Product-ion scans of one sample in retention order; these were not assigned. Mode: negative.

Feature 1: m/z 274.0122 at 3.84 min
61.9864 (100.00)
70.0298 (12.70)
74.0232 (13.45)
99.0529 (7.90)
111.0535 (31.71)
143.0494 (47.71)
155.0449 (66.26)
189.0329 (9.88)

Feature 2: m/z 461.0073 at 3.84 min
97.0410 (20.00)
100.9371 (39.99)
111.9511 (20.00)
143.0444 (39.99)
155.0449 (20.00)
189.0310 (100.00)
191.0300 (20.00)
246.9896 (39.99)
248.9966 (79.98)
249.0764 (60.01)
249.0941 (60.01)
270.9614 (20.00)
401.0553 (39.99)

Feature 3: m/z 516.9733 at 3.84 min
92.9261 (19.31)
143.0394 (9.66)
189.0329 (100.00)
191.0358 (9.66)
246.9874 (28.96)
247.9910 (9.66)
248.9877 (28.96)
401.0581 (19.31)
473.1317 (9.66)

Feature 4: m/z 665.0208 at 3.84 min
92.9220 (20.09)
241.0108 (20.09)
262.9583 (20.09)
315.0492 (20.09)
393.0672 (20.09)
401.0356 (40.19)
437.0247 (20.09)
452.9950 (100.00)
453.9885 (20.09)
474.9734 (40.19)
583.3726 (20.09)
599.3122 (20.09)
607.0250 (20.09)
607.0735 (80.37)
619.2688 (40.19)
619.2828 (20.09)
619.3037 (20.09)
629.0136 (20.09)
629.0559 (20.09)

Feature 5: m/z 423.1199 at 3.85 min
111.0564 (17.13)
143.0478 (21.90)
155.0432 (95.41)
189.0329 (100.00)

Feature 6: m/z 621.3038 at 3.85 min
152.9942 (65.58)
171.0076 (6.95)
177.1850 (3.47)
187.0464 (3.47)
223.0101 (3.47)
241.0086 (6.95)
305.2452 (10.42)
315.0417 (17.37)
333.0597 (3.47)
410.0423 (3.47)
481.2319 (23.00)
482.2527 (6.95)
568.2672 (6.95)
578.2828 (3.47)
585.3120 (3.47)
621.3125 (100.00)

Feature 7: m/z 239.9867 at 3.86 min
61.9864 (7.32)
111.0181 (100.00)

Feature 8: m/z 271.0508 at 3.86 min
41.9998 (7.06)
42.9983 (14.12)
44.0122 (7.06)
71.0175 (7.06)
74.0220 (7.06)
80.9152 (28.25)
84.0068 (21.18)
87.0579 (14.12)
101.0318 (7.06)
109.0430 (7.06)
111.0181 (21.18)
114.0229 (7.06)
115.0258 (14.12)
115.0515 (21.18)
125.0362 (14.12)
143.0496 (100.00)
155.0451 (7.06)
165.0231 (7.06)
181.0459 (7.06)
198.9449 (7.06)
234.9569 (7.06)
252.9749 (21.18)

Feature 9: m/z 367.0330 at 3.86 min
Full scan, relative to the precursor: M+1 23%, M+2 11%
111.0195 (100.00)
155.0119 (32.45)
155.0504 (5.85)
211.0141 (5.85)

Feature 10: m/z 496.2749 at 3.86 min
89.0210 (20.00)
152.9926 (100.00)
155.0434 (39.99)
171.0042 (20.00)
189.0273 (39.99)
246.9899 (79.98)
284.9580 (20.00)
401.0501 (20.00)
409.2180 (20.00)
409.2550 (20.00)

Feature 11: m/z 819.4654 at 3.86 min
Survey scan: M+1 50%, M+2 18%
152.9926 (0.69)
246.9943 (0.69)
304.9388 (0.69)
307.2619 (1.38)
315.0471 (1.38)
401.0558 (0.69)
481.2509 (0.69)
482.2347 (0.69)
607.0673 (1.38)
623.3218 (6.99)
624.3360 (0.69)
688.3842 (0.69)
789.4090 (1.38)
789.4722 (4.84)
790.4318 (0.69)
801.4364 (0.69)
816.8847 (2.07)
819.4650 (100.00)

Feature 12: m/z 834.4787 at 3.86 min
607.0604 (4.94)
622.2978 (4.94)
623.2937 (14.82)
623.3288 (9.88)
747.4662 (9.88)
747.5046 (19.76)
775.3817 (9.88)
775.4130 (4.94)
789.4445 (14.82)
798.3367 (4.94)
819.3886 (4.94)
819.4490 (100.00)
820.4548 (9.88)
820.4790 (4.94)
834.4844 (65.53)

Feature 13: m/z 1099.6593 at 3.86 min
622.3013 (11.90)
623.3218 (5.95)
747.4816 (5.95)
747.5084 (5.95)
775.3856 (5.95)
789.4603 (5.95)
800.4940 (5.95)
819.4449 (23.79)
819.4932 (5.95)
819.5093 (5.95)
834.4033 (5.95)
834.4682 (23.79)
834.5250 (11.90)
834.5616 (5.95)
1063.6276 (5.95)
1063.6642 (5.95)
1063.6963 (5.95)
1099.6582 (100.00)

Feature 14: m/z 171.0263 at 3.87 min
43.0231 (30.47)
59.0128 (6.09)
71.0152 (6.09)
89.0276 (100.00)

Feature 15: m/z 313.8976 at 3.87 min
101.0332 (11.08)
125.0284 (11.08)
125.0394 (11.08)
125.8719 (22.17)
134.0533 (11.08)
143.0479 (100.00)
241.9610 (11.08)

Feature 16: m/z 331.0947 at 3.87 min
59.0149 (33.33)
61.9875 (33.33)
73.0436 (66.65)
89.0237 (66.65)
101.0346 (33.33)
115.0183 (66.65)
116.9264 (33.33)
127.0476 (33.33)
130.0858 (33.33)
157.0303 (33.33)
181.0459 (33.33)
199.0559 (100.00)
217.0412 (33.33)
222.9852 (33.33)
229.0563 (66.65)
241.0635 (33.33)
258.9162 (33.33)
271.0751 (33.33)
301.1547 (33.33)

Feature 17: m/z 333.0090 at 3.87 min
111.0181 (100.00)
155.0084 (16.11)

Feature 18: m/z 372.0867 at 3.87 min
59.0139 (33.33)
88.0453 (33.33)
110.0224 (33.33)
111.0225 (100.00)
155.0119 (100.00)
155.0416 (66.65)
155.0521 (100.00)
160.0592 (100.00)
189.0293 (66.65)

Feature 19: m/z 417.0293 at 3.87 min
111.0551 (40.26)
130.0890 (13.42)
143.0429 (40.26)
155.0451 (100.00)
189.0370 (67.09)
298.9349 (13.42)

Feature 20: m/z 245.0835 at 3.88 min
59.0160 (9.36)
89.0263 (9.36)
99.9275 (9.36)
100.9259 (18.71)
101.9278 (9.36)
115.0243 (100.00)
128.9632 (9.36)
156.9580 (18.71)

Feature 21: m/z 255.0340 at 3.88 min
94.9841 (23.21)
99.9303 (7.73)
115.0168 (15.47)
125.9302 (15.47)
146.9990 (7.73)
159.0439 (7.73)
162.9359 (7.73)
174.9998 (7.73)
193.0143 (15.47)
201.8310 (15.47)
201.8470 (15.47)
219.0101 (100.00)
219.8447 (23.21)

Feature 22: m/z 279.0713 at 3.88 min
42.9992 (15.78)
70.0299 (31.57)
74.0269 (31.57)
89.0223 (15.78)
93.0427 (15.78)
99.0544 (15.78)
101.0035 (15.78)
109.0386 (15.78)
111.0580 (47.36)
115.0153 (31.57)
119.0510 (63.13)
143.0462 (78.96)
155.0486 (78.96)
163.0399 (15.78)
171.0243 (15.78)
172.0162 (78.96)
189.0234 (15.78)
189.0350 (15.78)
193.0182 (15.78)
207.0506 (47.36)
219.0184 (63.13)
279.0683 (100.00)

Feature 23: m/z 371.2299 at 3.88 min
59.0117 (50.00)
88.0413 (100.00)
89.0263 (50.00)
111.0210 (50.00)
130.0842 (50.00)
143.1168 (50.00)
155.0433 (50.00)
183.1106 (50.00)
214.1588 (100.00)
238.1879 (50.00)
256.1920 (50.00)

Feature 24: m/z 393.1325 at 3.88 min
59.0128 (100.00)
101.0290 (20.00)
111.0151 (20.00)
127.0491 (20.00)
143.0462 (39.99)
155.0398 (20.00)
181.0553 (39.99)
219.0621 (20.00)
219.0808 (20.00)
231.0682 (39.99)
258.9116 (20.00)
259.9119 (20.00)
333.1010 (20.00)

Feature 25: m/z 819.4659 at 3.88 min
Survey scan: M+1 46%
152.9961 (2.14)
303.2113 (1.07)
303.2211 (1.07)
303.2431 (3.21)
442.4025 (1.07)
459.2314 (1.07)
498.3225 (1.07)
546.2571 (1.07)
546.2998 (1.07)
619.2903 (16.44)
620.2838 (2.14)
789.4326 (5.32)
790.4830 (1.07)
816.8524 (1.07)
819.4649 (100.00)

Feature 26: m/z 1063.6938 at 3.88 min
546.2735 (4.70)
619.2589 (4.70)
619.2798 (9.39)
619.3183 (4.70)
789.4483 (4.70)
819.4689 (100.00)
820.2575 (4.70)
820.4225 (4.70)
820.4749 (9.39)
1004.1171 (4.70)

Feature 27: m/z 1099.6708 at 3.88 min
611.4963 (7.81)
619.2798 (7.81)
619.3043 (7.81)
789.4523 (7.81)
819.4407 (23.41)
819.4810 (31.23)
1063.6411 (38.66)
1063.6869 (100.00)
1064.6219 (23.41)
1064.6541 (7.81)
1064.7412 (7.81)

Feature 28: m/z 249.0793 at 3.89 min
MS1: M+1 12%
42.9992 (12.23)
89.0237 (36.65)
115.0198 (100.00)
159.0457 (13.72)
249.0811 (34.99)

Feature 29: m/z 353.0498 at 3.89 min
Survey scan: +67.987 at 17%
89.0250 (100.00)
115.0183 (66.65)
143.0445 (33.33)
155.0468 (33.33)
216.9707 (33.33)
219.0142 (33.33)

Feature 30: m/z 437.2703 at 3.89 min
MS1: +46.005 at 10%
78.9579 (20.00)
111.0166 (20.00)
111.0254 (20.00)
152.9943 (100.00)
171.0078 (20.00)
219.0246 (20.00)
358.1700 (20.00)

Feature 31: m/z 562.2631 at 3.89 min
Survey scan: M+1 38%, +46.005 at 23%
148.0383 (17.58)
152.9995 (70.31)
281.2485 (17.58)
283.2716 (17.58)
295.9855 (17.58)
437.2426 (35.16)
437.2661 (100.00)
457.2341 (35.16)
544.2556 (35.16)

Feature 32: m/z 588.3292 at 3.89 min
437.2602 (25.00)
456.2371 (50.00)
457.2341 (50.00)
475.2005 (25.00)
500.2441 (25.00)
500.2661 (100.00)
544.2491 (25.00)
544.2720 (75.00)
544.3245 (50.00)
562.2311 (25.00)
562.2645 (50.00)

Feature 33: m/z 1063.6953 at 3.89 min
540.2604 (100.00)
546.2801 (50.00)
548.2853 (50.00)
570.2659 (50.00)
606.2435 (100.00)
792.0799 (50.00)

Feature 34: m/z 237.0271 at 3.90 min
59.0127 (66.65)
61.9875 (33.33)
89.0249 (33.33)
115.0227 (33.33)
146.9665 (33.33)
174.9941 (33.33)
219.0224 (100.00)

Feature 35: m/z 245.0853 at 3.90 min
42.9992 (11.33)
87.0067 (5.67)
99.9247 (11.33)
100.9202 (5.67)
101.0571 (5.67)
115.0227 (100.00)
128.9551 (5.67)
144.9532 (5.67)
156.9474 (5.67)
156.9632 (5.67)
173.0386 (5.67)

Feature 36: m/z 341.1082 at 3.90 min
101.0035 (25.00)
115.0212 (50.00)
115.0272 (50.00)
125.8766 (25.00)
155.0362 (25.00)
181.0476 (25.00)
207.0504 (25.00)
341.1113 (100.00)

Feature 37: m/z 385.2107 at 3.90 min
74.0268 (100.00)
87.0539 (33.33)
101.0035 (33.33)
116.0710 (33.33)
129.0621 (66.65)
173.0867 (33.33)
173.0959 (33.33)
195.0792 (33.33)
228.1596 (33.33)
228.1723 (66.65)
272.1424 (33.33)
299.2020 (100.00)
299.2287 (33.33)
341.2878 (33.33)

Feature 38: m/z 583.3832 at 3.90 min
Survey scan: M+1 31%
92.9248 (11.08)
152.9908 (11.08)
459.2552 (33.25)
546.2961 (33.25)
547.2523 (11.08)
547.2950 (11.08)
583.3762 (100.00)

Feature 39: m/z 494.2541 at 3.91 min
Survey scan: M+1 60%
94.9266 (33.33)
128.0408 (33.33)
152.9925 (100.00)
407.2105 (66.65)

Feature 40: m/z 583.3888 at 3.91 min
78.9616 (6.18)
152.9942 (69.82)
171.0040 (9.27)
435.2495 (100.00)
436.2556 (6.18)
522.2697 (6.18)
522.2825 (12.36)

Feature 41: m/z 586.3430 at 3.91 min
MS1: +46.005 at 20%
435.2525 (100.00)
512.2734 (15.16)
512.3115 (15.16)
520.2294 (15.16)
542.3099 (30.32)
542.3426 (30.32)
547.2852 (15.16)
568.3378 (15.16)
583.3524 (15.16)
583.3897 (30.32)
586.3495 (45.48)

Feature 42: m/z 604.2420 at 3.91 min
152.9960 (19.32)
283.2691 (11.59)
315.0443 (7.73)
544.2684 (7.73)
546.2765 (11.59)
599.3228 (100.00)
600.3345 (7.73)
604.2381 (19.32)

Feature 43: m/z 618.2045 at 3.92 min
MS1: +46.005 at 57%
152.9855 (18.26)
152.9977 (18.26)
210.9486 (18.26)
544.2389 (18.26)
544.2684 (36.52)
544.2946 (18.26)
545.2490 (18.26)
582.2397 (18.26)
588.3281 (36.52)
599.2918 (54.79)
599.3262 (100.00)
604.2277 (36.52)
604.2554 (18.26)
618.2100 (36.52)

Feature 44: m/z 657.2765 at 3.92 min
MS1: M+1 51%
298.9687 (10.53)
315.0468 (10.53)
335.2946 (21.06)
471.2693 (10.53)
509.2185 (10.53)
597.2812 (10.53)
597.3121 (21.06)
598.3015 (10.53)
599.2746 (10.53)
599.3262 (64.89)
613.2101 (10.53)
651.3363 (100.00)
652.3659 (21.06)

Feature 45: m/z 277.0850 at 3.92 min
43.0001 (13.72)
46.9937 (41.19)
61.9842 (13.72)
71.0116 (13.72)
89.0223 (27.44)
100.0384 (13.72)
111.0342 (41.19)
113.0690 (41.19)
115.0242 (100.00)
142.9991 (13.72)
148.0450 (54.88)
155.0852 (27.44)
157.0354 (27.44)
161.0722 (68.60)
171.0481 (13.72)
180.0526 (13.72)
187.0426 (76.81)
199.0399 (13.72)
199.0775 (13.72)
203.0724 (13.72)
214.9902 (13.72)
247.0802 (27.44)

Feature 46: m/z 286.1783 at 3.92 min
74.0232 (33.33)
88.0373 (100.00)
92.9234 (33.33)
94.9238 (66.65)
115.0227 (66.65)
143.0461 (33.33)
143.1167 (33.33)
155.9561 (33.33)
161.0722 (33.33)
177.0223 (33.33)
187.0330 (33.33)

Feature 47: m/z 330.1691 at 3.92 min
42.9991 (25.00)
58.0281 (50.00)
72.0061 (25.00)
89.0262 (25.00)
114.0197 (50.00)
115.0212 (50.00)
130.0841 (75.00)
143.1184 (25.00)
155.0397 (25.00)
155.1150 (25.00)
157.1340 (50.00)
157.1411 (50.00)
174.9811 (50.00)
178.9814 (50.00)
188.0066 (25.00)
200.1396 (50.00)
214.1587 (100.00)
252.9746 (75.00)
257.9153 (50.00)
258.9091 (50.00)
258.9272 (75.00)
300.1555 (50.00)

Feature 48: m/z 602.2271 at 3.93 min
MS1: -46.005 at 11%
152.9855 (6.56)
152.9977 (19.69)
241.0131 (6.56)
281.2436 (13.12)
315.0393 (19.69)
315.0493 (13.12)
433.2262 (6.56)
457.2158 (6.56)
544.2651 (19.69)
597.2502 (6.41)
597.3189 (100.00)
598.3083 (13.12)

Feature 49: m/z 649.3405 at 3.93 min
94.9252 (25.00)
152.9907 (25.00)
210.9486 (25.00)
241.0087 (25.00)
315.0368 (25.00)
333.2573 (25.00)
333.2752 (50.00)
544.2651 (50.00)
597.2742 (50.00)
597.3017 (100.00)
597.3223 (75.00)
597.3429 (25.00)
598.3049 (25.00)
602.2053 (25.00)
602.3364 (25.00)

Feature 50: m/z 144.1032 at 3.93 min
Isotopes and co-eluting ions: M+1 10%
42.0007 (50.00)
99.9303 (100.00)

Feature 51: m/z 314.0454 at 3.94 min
41.9952 (25.00)
61.9831 (25.00)
94.9252 (25.00)
106.0412 (25.00)
111.0298 (50.00)
115.0212 (25.00)
137.0452 (75.00)
143.0444 (25.00)
154.9453 (25.00)
165.0356 (50.00)
179.9451 (25.00)
180.0469 (50.00)
180.0583 (100.00)
198.9507 (50.00)
252.9679 (25.00)
254.0911 (25.00)
270.9869 (25.00)

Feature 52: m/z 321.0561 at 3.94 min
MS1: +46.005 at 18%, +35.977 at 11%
41.9998 (50.00)
74.0280 (50.00)
100.0033 (25.00)
113.0675 (25.00)
123.0580 (25.00)
173.0552 (25.00)
180.0526 (50.00)
181.0438 (25.00)
192.0568 (100.00)
247.0581 (25.00)

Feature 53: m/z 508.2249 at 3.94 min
94.9238 (33.34)
152.9960 (100.00)
164.0731 (66.68)
172.1046 (33.34)
192.0549 (33.34)
204.0668 (33.34)
204.0809 (66.68)
299.1533 (33.34)
302.1428 (33.34)
303.1474 (33.34)
312.1678 (66.68)
324.1602 (33.34)
343.1489 (33.34)
407.2105 (66.68)
416.2199 (33.34)
421.2315 (66.68)
451.1876 (33.34)
464.2280 (66.68)
490.1877 (33.34)

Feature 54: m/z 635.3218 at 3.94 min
152.9977 (7.37)
241.0174 (7.37)
315.0468 (7.37)
319.2658 (7.37)
437.9006 (3.68)
455.2409 (7.37)
455.2619 (11.05)
508.2043 (3.68)
585.2917 (3.68)
585.3190 (7.37)
585.3734 (3.68)
591.2695 (7.37)
633.3029 (3.68)
635.3271 (100.00)

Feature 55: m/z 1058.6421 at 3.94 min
94.9293 (2.37)
635.2881 (7.11)
635.3129 (11.85)
636.3121 (2.37)
998.7360 (2.37)
998.8337 (2.37)
1022.6031 (2.37)
1022.6526 (4.74)
1022.6795 (7.11)
1055.2570 (2.37)
1058.6373 (100.00)

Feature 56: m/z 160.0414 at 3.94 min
88.0400 (100.00)
116.9279 (100.00)

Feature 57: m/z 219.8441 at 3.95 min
61.9897 (20.00)
74.0232 (20.00)
89.0077 (79.98)
91.0220 (100.00)
96.0401 (20.00)
118.0381 (20.00)
118.0549 (20.00)
166.8512 (20.00)
166.8766 (20.00)
201.8249 (20.00)
201.8369 (20.00)
205.1241 (20.00)

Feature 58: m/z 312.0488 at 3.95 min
41.9971 (7.00)
61.9875 (7.00)
99.9556 (7.00)
111.0343 (35.01)
115.0182 (14.00)
119.9418 (7.00)
130.0841 (7.00)
137.0453 (14.00)
149.0452 (14.00)
165.0338 (7.00)
166.0843 (14.00)
168.0731 (7.00)
172.0456 (7.00)
180.0526 (100.00)
185.1641 (7.00)
199.1807 (7.00)
210.0964 (7.00)
211.0813 (7.00)
212.0644 (7.00)
216.0609 (7.00)
254.0911 (14.00)
295.0796 (7.00)

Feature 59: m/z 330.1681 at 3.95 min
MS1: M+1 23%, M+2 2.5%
41.9971 (20.00)
61.9853 (20.00)
73.0424 (39.99)
89.0249 (39.99)
94.9279 (20.00)
98.0221 (39.99)
110.0194 (20.00)
114.0258 (20.00)
115.0137 (20.00)
129.0653 (20.00)
130.0905 (100.00)
143.1167 (60.01)
149.0469 (20.00)
165.0374 (20.00)
180.0489 (39.99)
187.1099 (39.99)
196.9993 (39.99)
200.1337 (60.01)
201.1189 (39.99)
214.1546 (79.98)
258.9205 (79.98)
300.1531 (79.98)

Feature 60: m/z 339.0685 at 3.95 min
42.9992 (25.00)
59.0192 (100.00)
61.9842 (25.00)
61.9919 (50.00)
111.0298 (50.00)
137.0502 (25.00)
143.1167 (25.00)
159.0350 (25.00)
168.0749 (25.00)
177.0598 (75.00)
180.0508 (100.00)
187.1003 (25.00)
200.1337 (25.00)
214.1546 (50.00)
254.0911 (25.00)
258.9182 (25.00)
286.1331 (25.00)
300.1555 (25.00)

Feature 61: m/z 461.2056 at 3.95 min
61.9842 (20.00)
127.0506 (39.99)
128.0329 (20.00)
130.0857 (39.99)
169.0948 (20.00)
180.0489 (20.00)
187.1118 (39.99)
193.0747 (39.99)
258.1072 (39.99)
273.1563 (20.00)
293.1445 (20.00)
300.1360 (20.00)
309.0970 (79.98)
431.1990 (39.99)
431.2310 (39.99)
461.2025 (100.00)

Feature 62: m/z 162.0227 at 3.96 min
115.9196 (100.00)

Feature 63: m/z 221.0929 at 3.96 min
61.9886 (25.00)
76.9691 (25.00)
90.0074 (50.00)
91.0180 (50.00)
91.0274 (25.00)
99.0235 (25.00)
116.0710 (25.00)
126.9287 (25.00)
129.1004 (50.00)
130.9751 (25.00)
130.9848 (25.00)
135.9700 (25.00)
148.9920 (100.00)

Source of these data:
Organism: Homo sapiens
Mass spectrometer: ABI Sciex 6600 TripleTOF
Material: Cultured cells
Genotype: wild type
Strain: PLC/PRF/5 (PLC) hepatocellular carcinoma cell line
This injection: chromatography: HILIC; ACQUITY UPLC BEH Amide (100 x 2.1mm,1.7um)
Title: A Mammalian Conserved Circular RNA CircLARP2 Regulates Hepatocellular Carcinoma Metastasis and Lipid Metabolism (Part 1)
